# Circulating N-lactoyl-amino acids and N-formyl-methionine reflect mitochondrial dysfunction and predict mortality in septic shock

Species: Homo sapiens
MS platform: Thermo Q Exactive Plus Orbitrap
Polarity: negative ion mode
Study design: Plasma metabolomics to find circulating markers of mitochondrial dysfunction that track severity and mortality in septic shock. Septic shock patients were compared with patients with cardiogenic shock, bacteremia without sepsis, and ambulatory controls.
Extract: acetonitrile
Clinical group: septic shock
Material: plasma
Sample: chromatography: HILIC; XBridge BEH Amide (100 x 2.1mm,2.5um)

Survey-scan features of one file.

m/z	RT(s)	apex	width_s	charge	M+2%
100.986	439	2.1e5	319	-	-
321.130	445	8.0e4	8	-	-
260.125	448	1.3e5	11	-	-
155.002	450	1.2e6	56	-	-
135.030	451	1.7e6	33	-	-
165.040	451	1.1e6	143	-	-
283.139	451	1.9e5	11	1	-
149.045	451	1.6e5	107	-	-
223.118	452	1.7e5	10	-	-
163.025	452	9.4e4	143	-	-
131.083	452	9.2e4	10	-	-
305.121	452	8.1e4	12	-	-
321.095	453	1.2e5	11	-	-
665.215	458	2.1e5	7	1	-
204.971	461	1.3e5	60	-	-
220.945	463	8.6e4	55	-	-
380.935	464	8.5e4	45	-	-
263.013	470	9.4e4	53	-	-
78.959	472	8.0e5	193	-	-
181.010	473	4.6e5	71	-	-
260.976	473	3.1e5	50	1	-
246.981	473	2.2e5	58	-	-
364.961	473	1.1e5	48	-	-
262.955	473	9.4e4	51	-	-
155.002	475	1.2e6	20	-	-
282.958	475	2.7e5	48	-	-
298.932	475	1.9e5	47	-	-
200.986	476	8.5e4	29	-	-
200.955	476	8.0e4	51	-	-
216.135	482	9.9e4	13	-	-
255.108	483	8.8e5	15	1	-
293.063	483	4.1e5	17	1	-
195.086	483	3.1e5	13	1	-
277.089	483	1.7e5	12	-	-
375.067	483	1.5e5	11	-	-
337.111	483	1.3e5	16	-	-
391.041	483	1.0e5	17	-	-
305.048	483	9.5e4	18	-	-
72.993	483	9.2e4	492	-	-
271.082	485	2.9e5	17	1	-
369.198	485	2.8e5	11	1	-
91.030	485	2.2e5	42	-	-
347.216	485	1.3e5	11	-	-
174.102	485	1.0e5	13	-	-
156.078	485	7.9e4	13	-	-
126.017	486	8.7e4	288	-	-
107.046	487	9.4e4	67	-	-
211.061	487	9.1e4	46	-	-
145.092	488	1.2e5	12	-	-
341.192	490	1.8e5	12	-	-
313.089	490	1.2e5	13	-	-
325.162	490	8.4e4	15	-	-
131.046	490	8.1e4	23	-	-
155.002	491	1.3e6	17	-	-
146.102	491	1.1e6	11	1	-
319.064	491	8.8e5	16	1	6
159.114	491	8.7e5	10	1	-
154.062	491	6.8e5	21	1	3
193.035	491	2.3e5	87	-	-
313.186	491	2.1e5	15	1	-
265.057	492	3.5e5	17	1	-
185.091	492	2.0e5	16	-	-
293.176	492	1.7e5	206	-	-
247.166	492	1.4e5	10	-	-
267.094	492	9.4e4	17	-	-
155.046	493	1.1e5	35	-	-
347.060	493	1.0e5	22	-	-
182.032	494	3.3e5	287	-	-
227.101	494	2.3e5	31	1	-
258.182	494	1.4e5	9	-	-
216.928	505	2.3e5	303	-	-
194.946	505	1.5e5	318	-	-
176.936	508	8.2e4	331	-	-
91.030	509	2.0e5	8	-	-
155.002	513	1.4e6	19	-	-
173.130	516	1.1e5	11	-	-
116.929	519	5.6e5	95	-	-
155.002	529	1.4e6	32	-	-
191.011	531	1.6e5	20	-	-
122.025	532	1.2e5	141	-	-
262.955	532	8.4e4	220	-	-
91.030	533	2.1e5	33	-	-
298.932	534	1.5e5	244	-	-
89.025	536	1.3e6	27	-	-
112.040	538	1.9e5	174	-	-
190.018	538	1.1e5	106	-	-
248.023	538	1.0e5	82	-	-
190.036	540	2.7e5	93	1	-
485.936	540	1.0e5	62	-	-
191.011	541	1.6e5	80	-	-
73.030	542	5.8e5	293	-	-
315.042	543	1.3e6	248	1	-
342.000	543	9.0e5	59	1	-
425.998	543	2.0e5	65	-	-
463.954	543	2.0e5	71	-	-
294.993	543	1.9e5	62	-	-
191.013	543	1.7e5	41	-	-
313.004	543	8.0e4	103	-	-
485.199	548	7.9e4	23	1	-
344.017	550	1.1e5	65	-	-
